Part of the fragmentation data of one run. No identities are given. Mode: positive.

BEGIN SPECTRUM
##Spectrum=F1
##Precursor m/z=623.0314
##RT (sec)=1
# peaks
78.9297, 13
168.0040, 12
247.9329, 19
331.9464, 14
391.9824, 11
393.9705, 51
413.9771, 40
433.9822, 11
477.9883, 31
531.5943, 11
540.0045, 100
541.0073, 12
558.0197, 20
623.0303, 87
END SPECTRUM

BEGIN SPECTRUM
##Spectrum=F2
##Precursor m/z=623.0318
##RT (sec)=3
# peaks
269.9350, 12
329.9572, 19
333.9442, 21
351.9530, 21
393.9691, 28
411.9839, 13
413.9719, 14
455.9845, 29
475.9922, 35
477.9884, 32
540.0062, 84
541.0043, 12
558.0148, 29
623.0293, 100
END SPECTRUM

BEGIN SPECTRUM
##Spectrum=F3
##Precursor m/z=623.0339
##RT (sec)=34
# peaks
105.0014, 13
227.9852, 13
331.9576, 15
351.9789, 14
393.9672, 25
413.9754, 27
415.9714, 24
455.9839, 21
475.9907, 18
477.9886, 35
540.0022, 75
541.0058, 22
558.0139, 19
623.0329, 100
END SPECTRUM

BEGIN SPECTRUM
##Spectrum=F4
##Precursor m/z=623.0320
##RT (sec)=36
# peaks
206.9673, 24
248.9931, 29
268.9868, 30
289.9443, 24
331.9528, 25
352.9455, 21
393.9703, 22
455.9862, 25
476.0000, 38
477.9873, 65
479.0103, 21
540.0042, 98
558.0146, 43
623.0359, 100
END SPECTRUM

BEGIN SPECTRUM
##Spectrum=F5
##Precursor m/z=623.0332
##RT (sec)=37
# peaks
289.9398, 23
331.9502, 36
334.9281, 21
373.9595, 30
391.9706, 24
393.9679, 29
413.9756, 30
455.9850, 25
477.9865, 41
540.0064, 87
540.1194, 32
541.0183, 31
558.0114, 43
623.0290, 100
END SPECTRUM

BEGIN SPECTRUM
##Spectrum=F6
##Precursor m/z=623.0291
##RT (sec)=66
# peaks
123.0798, 13
123.9989, 14
302.9673, 14
311.9414, 15
354.9348, 25
393.9740, 16
413.9760, 13
415.9757, 14
455.9856, 28
475.9906, 27
477.9909, 44
540.0020, 88
558.0195, 49
623.0311, 100
END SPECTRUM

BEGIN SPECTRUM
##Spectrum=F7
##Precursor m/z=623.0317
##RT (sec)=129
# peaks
103.9893, 15
125.9926, 22
232.9854, 13
287.9467, 15
292.9213, 19
353.9501, 17
393.9758, 18
415.9731, 28
455.9766, 32
476.0002, 17
477.9926, 33
540.0045, 100
558.0231, 26
623.0298, 80
END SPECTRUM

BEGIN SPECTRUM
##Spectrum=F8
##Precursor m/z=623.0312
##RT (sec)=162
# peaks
267.9478, 18
291.9334, 32
331.9525, 19
393.9658, 16
411.9778, 15
415.9737, 22
455.9850, 33
475.9896, 28
477.9927, 39
496.0034, 18
540.0092, 100
541.0113, 18
558.0132, 39
623.0322, 57
END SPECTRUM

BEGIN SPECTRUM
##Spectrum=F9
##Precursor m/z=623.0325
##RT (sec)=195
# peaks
329.9555, 21
330.0265, 18
348.9829, 16
373.9623, 16
415.9777, 26
449.3931, 17
455.9899, 49
475.9859, 17
477.9864, 45
494.0090, 16
540.0080, 100
540.9995, 18
558.0155, 49
623.0297, 79
END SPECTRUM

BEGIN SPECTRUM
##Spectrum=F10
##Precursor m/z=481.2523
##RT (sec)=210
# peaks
139.0416, 10
157.1322, 10
162.0541, 11
185.0895, 12
190.0920, 11
199.1094, 11
252.1196, 100
254.1327, 11
285.0849, 13
286.1028, 11
325.9939, 10
365.1675, 11
439.2068, 13
478.2134, 10
END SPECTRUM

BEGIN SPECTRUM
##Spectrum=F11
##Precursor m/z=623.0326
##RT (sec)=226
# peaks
157.1198, 16
183.9592, 16
269.9331, 19
289.9471, 17
331.9586, 21
354.9570, 20
393.9685, 26
439.0110, 16
477.9914, 25
540.0074, 100
541.0067, 18
558.0137, 43
621.5233, 16
623.0319, 95
END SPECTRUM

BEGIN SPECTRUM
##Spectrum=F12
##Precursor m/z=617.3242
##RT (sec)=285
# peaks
102.0565, 61
136.0875, 68
248.7987, 71
311.1571, 75
317.1821, 70
355.0021, 66
373.9415, 63
393.0656, 72
403.2183, 78
405.2419, 100
435.1587, 63
464.7857, 68
475.5570, 70
528.9030, 68
END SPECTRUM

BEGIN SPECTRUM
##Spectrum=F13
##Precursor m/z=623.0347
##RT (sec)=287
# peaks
130.0615, 21
243.9358, 21
288.9344, 34
353.9523, 30
393.9658, 31
411.9974, 26
415.9697, 25
455.9843, 26
475.9930, 22
540.0059, 98
541.0146, 28
558.0164, 53
615.2803, 20
623.0340, 100
END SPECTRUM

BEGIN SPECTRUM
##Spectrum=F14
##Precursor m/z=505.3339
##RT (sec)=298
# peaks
185.9490, 12
188.1266, 9
217.1142, 10
224.9635, 11
232.1004, 10
280.8116, 12
288.1238, 15
315.2272, 10
323.1360, 11
337.2151, 11
344.9281, 10
409.8203, 14
411.1978, 10
505.3324, 100
END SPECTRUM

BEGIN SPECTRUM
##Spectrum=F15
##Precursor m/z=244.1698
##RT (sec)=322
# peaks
98.9775, 13
130.0842, 15
133.8888, 14
159.0686, 66
160.0750, 23
168.0803, 35
172.0749, 78
173.0806, 30
184.0753, 100
185.0793, 60
186.0921, 17
215.0806, 17
242.1552, 15
244.1693, 47
END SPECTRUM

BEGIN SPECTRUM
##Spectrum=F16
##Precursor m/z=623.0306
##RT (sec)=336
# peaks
288.9850, 14
330.9369, 12
393.9677, 17
394.9714, 16
412.8442, 13
413.9786, 19
415.9758, 18
455.9891, 13
477.9908, 26
540.0081, 42
541.0147, 13
558.0258, 17
621.4186, 69
623.0290, 100
END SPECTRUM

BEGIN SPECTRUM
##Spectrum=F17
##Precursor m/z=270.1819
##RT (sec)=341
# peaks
89.0449, 10
130.0648, 12
136.9281, 10
150.9252, 10
159.0685, 100
160.0721, 16
161.1922, 10
163.0982, 10
172.0747, 22
173.0860, 11
184.0789, 10
198.0926, 18
199.0952, 14
210.0888, 13
END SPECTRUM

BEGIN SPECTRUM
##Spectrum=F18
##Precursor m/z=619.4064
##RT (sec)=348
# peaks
158.9939, 21
289.9696, 28
309.0912, 21
309.9550, 25
332.0293, 22
354.9453, 24
413.9694, 46
415.9691, 26
455.9874, 28
475.9839, 26
531.0115, 25
540.0041, 100
558.0186, 76
619.4026, 57
END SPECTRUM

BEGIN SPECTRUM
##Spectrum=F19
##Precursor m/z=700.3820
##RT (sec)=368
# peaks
132.1052, 8
184.0730, 7
285.1151, 5
286.1808, 100
286.2238, 5
287.1871, 26
374.9144, 5
417.3354, 7
437.1941, 22
438.2011, 9
511.1246, 5
571.1371, 5
577.0002, 5
608.0283, 5
END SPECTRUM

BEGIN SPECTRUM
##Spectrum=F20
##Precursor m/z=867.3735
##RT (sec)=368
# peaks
245.1248, 4
437.1909, 8
437.2598, 5
453.1678, 100
454.1690, 22
455.1694, 24
457.1883, 5
739.1799, 4
END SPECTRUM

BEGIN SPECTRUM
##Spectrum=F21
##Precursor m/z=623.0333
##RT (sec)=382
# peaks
246.9102, 14
270.9745, 15
333.9521, 18
373.9657, 17
384.7274, 15
393.9719, 28
455.9818, 46
457.9742, 15
475.9886, 26
477.9901, 44
540.0087, 97
541.0024, 21
558.0146, 28
623.0296, 100
END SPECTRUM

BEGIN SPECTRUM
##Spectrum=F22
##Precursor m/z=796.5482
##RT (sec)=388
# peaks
115.0363, 28
195.0076, 24
201.1201, 23
361.0240, 26
367.1496, 23
369.9584, 25
418.0103, 21
489.0685, 22
545.0156, 23
612.9848, 21
644.0148, 24
662.9432, 30
699.0079, 23
796.5488, 100
END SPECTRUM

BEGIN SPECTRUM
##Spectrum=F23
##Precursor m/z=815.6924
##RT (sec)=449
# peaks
115.0363, 14
184.0738, 100
184.1007, 13
185.0757, 14
199.1095, 14
207.9916, 18
300.9817, 18
330.1960, 13
407.7909, 12
499.0717, 16
633.5894, 17
676.6325, 17
717.6404, 13
813.6641, 15
END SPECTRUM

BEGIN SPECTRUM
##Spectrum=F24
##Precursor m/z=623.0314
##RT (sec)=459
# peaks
181.1206, 25
183.0412, 25
207.9859, 25
256.9573, 25
289.9422, 25
391.9717, 64
475.9994, 27
477.9907, 82
540.0112, 100
541.0120, 34
558.0344, 29
619.4396, 27
621.4459, 32
623.0338, 76
END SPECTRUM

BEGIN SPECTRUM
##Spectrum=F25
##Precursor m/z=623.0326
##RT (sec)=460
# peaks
125.0195, 18
232.9309, 18
350.9907, 18
351.9613, 18
455.9777, 24
475.9942, 42
477.9923, 34
540.0091, 100
558.0140, 23
584.9971, 34
619.4357, 32
620.3920, 19
620.4396, 21
623.0324, 98
END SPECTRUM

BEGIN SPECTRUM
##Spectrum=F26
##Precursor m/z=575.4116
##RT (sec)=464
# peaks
152.0581, 12
221.1278, 12
233.1888, 12
252.8092, 11
326.7372, 13
339.2916, 12
343.2429, 10
372.3477, 13
382.1310, 10
474.2614, 14
536.3990, 11
543.2993, 16
573.4102, 12
575.4110, 100
END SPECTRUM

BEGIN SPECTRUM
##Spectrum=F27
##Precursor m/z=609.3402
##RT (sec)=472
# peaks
121.0596, 13
149.1284, 10
155.1079, 14
170.9463, 10
186.0709, 13
254.8234, 9
279.2282, 10
284.2732, 9
371.1519, 12
414.1133, 10
467.4204, 10
469.3951, 9
561.2468, 9
609.3401, 100
END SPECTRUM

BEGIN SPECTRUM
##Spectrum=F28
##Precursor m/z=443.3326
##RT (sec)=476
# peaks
80.9468, 14
105.0685, 13
134.0796, 15
145.0516, 11
206.9262, 14
275.2529, 10
283.2551, 13
293.0676, 10
341.1871, 15
341.3340, 9
399.2332, 18
399.3127, 10
441.4005, 15
443.3349, 100
END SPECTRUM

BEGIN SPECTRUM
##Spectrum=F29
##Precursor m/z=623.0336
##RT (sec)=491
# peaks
125.9900, 30
204.0008, 29
226.7530, 29
229.0457, 30
291.9507, 29
307.9672, 29
415.9851, 28
455.9835, 32
475.9967, 37
478.9850, 27
540.0032, 83
541.0042, 41
558.0135, 41
623.0288, 100
END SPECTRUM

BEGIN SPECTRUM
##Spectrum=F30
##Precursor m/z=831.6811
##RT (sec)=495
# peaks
121.1009, 10
124.9964, 7
175.7855, 8
183.9590, 7
184.0730, 100
185.0760, 13
281.1845, 7
437.1840, 8
541.0540, 7
646.6192, 7
689.6450, 28
689.7038, 7
690.6528, 13
760.2975, 7
END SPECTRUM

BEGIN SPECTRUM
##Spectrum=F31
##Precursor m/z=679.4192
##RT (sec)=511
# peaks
89.0582, 20
233.1707, 21
260.0189, 21
292.0309, 19
321.2450, 20
345.1941, 22
353.2685, 30
377.3163, 27
488.4836, 19
551.3248, 45
577.7933, 20
677.4028, 20
677.6514, 19
679.4166, 100
END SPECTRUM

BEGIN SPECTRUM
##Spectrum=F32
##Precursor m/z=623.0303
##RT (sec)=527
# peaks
97.0996, 33
99.0802, 34
113.0028, 31
153.1336, 30
161.8415, 30
250.9382, 34
264.2657, 54
283.2626, 74
393.9739, 33
397.9514, 29
475.9993, 41
477.9838, 31
540.0059, 95
623.0243, 100
END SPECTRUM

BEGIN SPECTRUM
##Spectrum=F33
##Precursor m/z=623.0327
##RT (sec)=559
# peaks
83.0876, 27
177.1063, 19
193.1247, 18
253.2701, 19
264.2677, 100
353.9547, 18
414.0292, 19
455.9837, 31
475.9989, 26
477.9865, 27
540.0062, 42
606.5356, 21
620.3768, 24
623.0261, 80
END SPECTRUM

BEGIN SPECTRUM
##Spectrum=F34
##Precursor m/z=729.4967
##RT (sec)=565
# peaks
135.1037, 7
175.1335, 11
184.0746, 32
187.1355, 8
205.1291, 7
360.7519, 8
589.5136, 21
590.5162, 7
591.5325, 100
591.6658, 9
592.5359, 29
685.4328, 30
686.4396, 18
687.4373, 12
END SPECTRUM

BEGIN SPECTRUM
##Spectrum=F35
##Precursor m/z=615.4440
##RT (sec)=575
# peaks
69.8969, 18
87.0455, 18
97.0997, 21
101.0600, 17
115.9976, 17
144.0729, 16
152.0998, 19
227.1272, 23
283.2619, 17
313.2837, 20
485.4653, 17
543.2668, 16
566.4199, 16
615.4434, 100
END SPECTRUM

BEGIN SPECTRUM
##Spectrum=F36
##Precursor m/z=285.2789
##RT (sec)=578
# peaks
92.1157, 10
104.0551, 9
130.0639, 12
130.8427, 9
133.1012, 10
146.0580, 29
147.0657, 17
175.0633, 76
183.0736, 9
184.0863, 9
186.0541, 100
187.0555, 16
188.0716, 15
214.0852, 9
END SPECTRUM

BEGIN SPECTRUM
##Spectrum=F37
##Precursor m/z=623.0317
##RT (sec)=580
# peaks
264.2669, 64
265.2711, 31
324.3309, 22
351.9563, 27
352.0271, 30
393.9655, 34
413.9753, 30
455.9933, 22
477.9840, 22
540.0074, 100
558.0113, 35
576.3940, 24
621.3735, 34
623.0342, 99
END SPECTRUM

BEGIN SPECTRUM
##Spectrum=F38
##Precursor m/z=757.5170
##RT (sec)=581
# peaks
117.0939, 10
157.1048, 5
175.1327, 11
184.0728, 100
186.1317, 7
215.1419, 5
617.5408, 7
659.5917, 5
661.6188, 6
754.5375, 6
757.5118, 7
END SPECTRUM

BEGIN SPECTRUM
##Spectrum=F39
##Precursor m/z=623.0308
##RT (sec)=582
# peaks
131.0858, 20
264.2668, 100
282.2821, 39
334.9337, 21
352.0118, 20
353.9591, 30
413.9729, 38
416.9496, 24
475.9988, 38
477.9881, 22
540.0020, 81
541.0127, 37
620.3725, 33
623.0316, 100
END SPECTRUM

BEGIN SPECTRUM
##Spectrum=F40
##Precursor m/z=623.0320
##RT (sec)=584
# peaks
109.0626, 23
196.2135, 20
264.2679, 56
265.2731, 25
282.2829, 29
413.9699, 32
475.9950, 46
478.0048, 23
540.0066, 73
541.0074, 28
558.0154, 45
620.3583, 35
621.4102, 35
623.0270, 100
END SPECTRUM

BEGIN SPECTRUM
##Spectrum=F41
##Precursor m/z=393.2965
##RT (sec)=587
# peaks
96.0877, 6
111.0377, 5
121.0312, 6
124.9973, 8
125.8967, 5
134.0935, 7
149.0235, 100
150.0300, 13
184.0733, 5
192.1284, 8
223.1455, 6
236.2374, 8
264.2608, 7
393.2977, 13
END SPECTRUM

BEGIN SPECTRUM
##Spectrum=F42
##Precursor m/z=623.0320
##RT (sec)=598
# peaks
264.2668, 100
282.2809, 35
393.9716, 66
413.9797, 20
415.9720, 31
455.9842, 28
457.9825, 27
477.9925, 38
539.9991, 67
541.0132, 48
558.0095, 29
620.3655, 28
621.4071, 26
623.0259, 29
END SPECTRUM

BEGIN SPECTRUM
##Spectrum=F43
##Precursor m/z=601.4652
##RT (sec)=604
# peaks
109.1025, 29
117.1095, 17
195.0188, 13
197.0726, 12
265.2736, 17
312.2068, 14
313.2790, 14
315.0160, 13
327.1835, 12
503.7906, 12
546.3672, 12
557.4631, 12
599.7494, 12
601.4647, 100
END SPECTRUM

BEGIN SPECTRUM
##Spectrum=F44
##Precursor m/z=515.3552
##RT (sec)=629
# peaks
147.1229, 16
150.1376, 17
190.8686, 17
190.9208, 21
251.0362, 17
256.2593, 14
264.2642, 15
278.2924, 16
285.8173, 16
307.1029, 16
363.1781, 16
381.8098, 15
447.2758, 15
515.3511, 100
END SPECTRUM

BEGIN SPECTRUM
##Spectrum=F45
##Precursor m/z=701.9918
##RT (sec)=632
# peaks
98.8528, 10
99.0794, 10
101.1088, 9
157.1172, 13
184.0744, 18
186.1232, 9
200.1217, 23
206.1406, 10
215.1707, 9
244.1640, 9
294.2838, 14
563.5004, 100
564.5088, 19
605.5539, 14
END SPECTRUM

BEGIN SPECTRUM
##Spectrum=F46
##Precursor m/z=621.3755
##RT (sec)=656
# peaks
97.9145, 21
244.1274, 24
262.2500, 20
264.2682, 63
313.1767, 77
315.1777, 21
341.3571, 22
347.1180, 24
476.0055, 31
541.0048, 44
553.3907, 62
555.3815, 32
619.3682, 100
619.4337, 25
END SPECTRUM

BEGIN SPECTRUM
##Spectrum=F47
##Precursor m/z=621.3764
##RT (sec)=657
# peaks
212.9255, 28
250.2482, 31
264.2695, 57
313.1792, 45
380.3122, 40
393.9661, 34
455.9819, 33
477.9962, 60
540.0116, 38
553.3875, 88
554.3904, 38
558.0226, 35
618.5930, 35
619.3668, 100
END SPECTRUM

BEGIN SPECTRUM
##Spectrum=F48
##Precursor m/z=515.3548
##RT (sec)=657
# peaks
256.2660, 24
281.8685, 12
283.1348, 13
290.2805, 12
298.8677, 12
333.2369, 15
354.8157, 19
379.7759, 12
426.7976, 13
441.4341, 12
445.2387, 12
472.3369, 12
513.4127, 12
515.3550, 100
END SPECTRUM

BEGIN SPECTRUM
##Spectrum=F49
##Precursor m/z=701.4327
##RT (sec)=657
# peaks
151.1525, 14
158.1305, 15
164.0110, 14
184.0717, 16
264.2667, 30
319.2066, 17
340.2920, 13
444.8445, 13
475.3009, 14
563.5049, 100
564.5002, 23
603.5528, 16
698.9670, 20
701.4293, 32
END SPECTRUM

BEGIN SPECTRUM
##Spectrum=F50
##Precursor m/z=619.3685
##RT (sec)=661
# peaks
140.0633, 49
236.2350, 73
264.2671, 100
289.9428, 53
290.1968, 53
307.2744, 47
309.9528, 47
362.3088, 55
371.1799, 52
421.4117, 46
477.9934, 54
540.0010, 93
573.3661, 71
617.4039, 56
END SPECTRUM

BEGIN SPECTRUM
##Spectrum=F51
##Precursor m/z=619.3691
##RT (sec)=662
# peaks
89.0602, 24
125.9930, 22
140.9775, 20
141.0814, 21
256.9609, 23
264.2688, 55
280.2629, 31
285.8077, 20
475.9915, 21
540.0117, 28
553.3931, 27
573.3527, 30
579.4394, 20
619.3632, 100
END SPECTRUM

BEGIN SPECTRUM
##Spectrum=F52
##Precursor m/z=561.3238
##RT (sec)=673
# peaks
137.1307, 13
231.0025, 16
282.2809, 20
299.3011, 14
309.3329, 15
310.3096, 25
314.9698, 14
342.7793, 20
363.1762, 16
515.3210, 18
559.3811, 65
559.4637, 18
559.5193, 94
561.3264, 100
END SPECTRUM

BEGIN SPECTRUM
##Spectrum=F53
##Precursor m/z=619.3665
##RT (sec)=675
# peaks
115.0789, 23
227.1244, 23
262.2514, 27
264.2666, 100
284.8199, 26
292.9215, 25
295.1986, 23
431.2693, 23
540.0137, 31
559.5207, 26
571.5460, 30
617.4465, 25
617.5883, 26
619.3632, 95
END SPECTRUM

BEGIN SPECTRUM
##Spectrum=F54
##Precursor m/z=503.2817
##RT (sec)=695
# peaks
95.0847, 12
107.9631, 10
184.8876, 11
199.1567, 13
218.9249, 11
223.0798, 15
309.0840, 10
407.9385, 11
437.2710, 12
443.3400, 13
444.1482, 10
457.2751, 20
458.3146, 15
503.2798, 100
END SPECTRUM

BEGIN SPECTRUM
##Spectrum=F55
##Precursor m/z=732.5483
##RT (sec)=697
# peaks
107.9631, 17
127.8826, 15
184.0726, 100
206.1374, 14
216.1833, 14
221.1421, 14
241.1475, 18
311.2547, 16
590.5139, 14
591.5382, 57
592.5341, 19
593.5422, 19
633.5763, 21
695.4627, 15
END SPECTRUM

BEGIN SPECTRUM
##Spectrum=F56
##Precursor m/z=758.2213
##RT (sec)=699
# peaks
184.0724, 100
221.0802, 18
281.0513, 27
299.0614, 24
300.0552, 18
344.9783, 13
355.0667, 18
360.0288, 16
416.0326, 18
429.0863, 25
430.0968, 22
431.0872, 16
503.1053, 17
698.4885, 14
END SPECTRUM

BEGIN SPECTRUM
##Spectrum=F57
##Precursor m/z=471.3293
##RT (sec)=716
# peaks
115.0087, 18
117.9565, 12
135.1154, 14
164.0800, 12
227.1756, 9
233.0584, 9
269.8877, 14
288.1748, 12
323.1723, 9
334.8034, 10
427.2707, 11
431.0181, 16
469.3619, 9
471.3295, 100
END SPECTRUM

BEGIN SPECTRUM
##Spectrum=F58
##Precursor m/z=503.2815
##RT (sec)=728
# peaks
139.0018, 7
163.0352, 8
201.0921, 8
202.0743, 9
357.1857, 7
399.2342, 10
434.9892, 8
437.2516, 9
448.0964, 8
457.2736, 16
460.3569, 7
500.4054, 9
501.2284, 7
503.2838, 100
END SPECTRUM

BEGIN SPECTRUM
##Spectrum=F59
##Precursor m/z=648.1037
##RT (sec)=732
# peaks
117.0914, 13
123.1157, 14
175.1321, 13
186.1231, 14
211.2097, 13
238.2221, 12
262.2490, 14
264.2700, 100
283.2863, 13
389.2610, 13
560.5284, 13
630.6220, 19
632.6218, 14
645.4966, 12
END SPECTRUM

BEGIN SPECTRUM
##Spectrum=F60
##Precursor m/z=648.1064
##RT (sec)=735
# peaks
90.0610, 21
117.0900, 13
186.1231, 13
215.1507, 24
221.1578, 17
229.1393, 13
242.2827, 18
262.2587, 12
264.2688, 100
282.2829, 26
471.3015, 13
477.2322, 13
630.6225, 17
646.4258, 14
END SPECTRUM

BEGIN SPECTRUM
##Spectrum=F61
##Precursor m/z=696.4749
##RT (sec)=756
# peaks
83.0838, 14
87.0408, 19
149.1382, 15
204.9922, 16
239.2288, 17
282.2793, 14
383.1967, 16
403.2513, 18
560.5012, 100
561.3082, 16
561.5047, 72
562.4982, 27
629.5278, 14
694.6146, 19
END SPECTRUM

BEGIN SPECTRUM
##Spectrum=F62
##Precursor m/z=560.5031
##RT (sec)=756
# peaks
86.0970, 13
87.0477, 8
197.0370, 10
264.2649, 8
282.2769, 8
323.8594, 11
341.1885, 9
353.2823, 9
415.2239, 7
434.0825, 9
435.1019, 9
443.4009, 7
515.3247, 20
560.5020, 100
END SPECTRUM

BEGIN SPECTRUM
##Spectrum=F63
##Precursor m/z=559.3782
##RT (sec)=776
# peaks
158.9585, 24
175.0190, 35
180.1234, 21
205.0542, 33
364.1643, 24
393.2219, 18
457.2762, 18
469.3120, 18
473.2735, 17
513.3592, 21
515.3202, 35
541.4783, 19
557.3762, 19
559.3793, 100
END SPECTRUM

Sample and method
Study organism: Homo sapiens
Instrument: maXis
Preparation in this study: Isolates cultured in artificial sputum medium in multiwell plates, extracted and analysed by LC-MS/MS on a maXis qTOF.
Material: culture
Medium: artificial sputum medium
Title: CF Strains ASM Media
Repository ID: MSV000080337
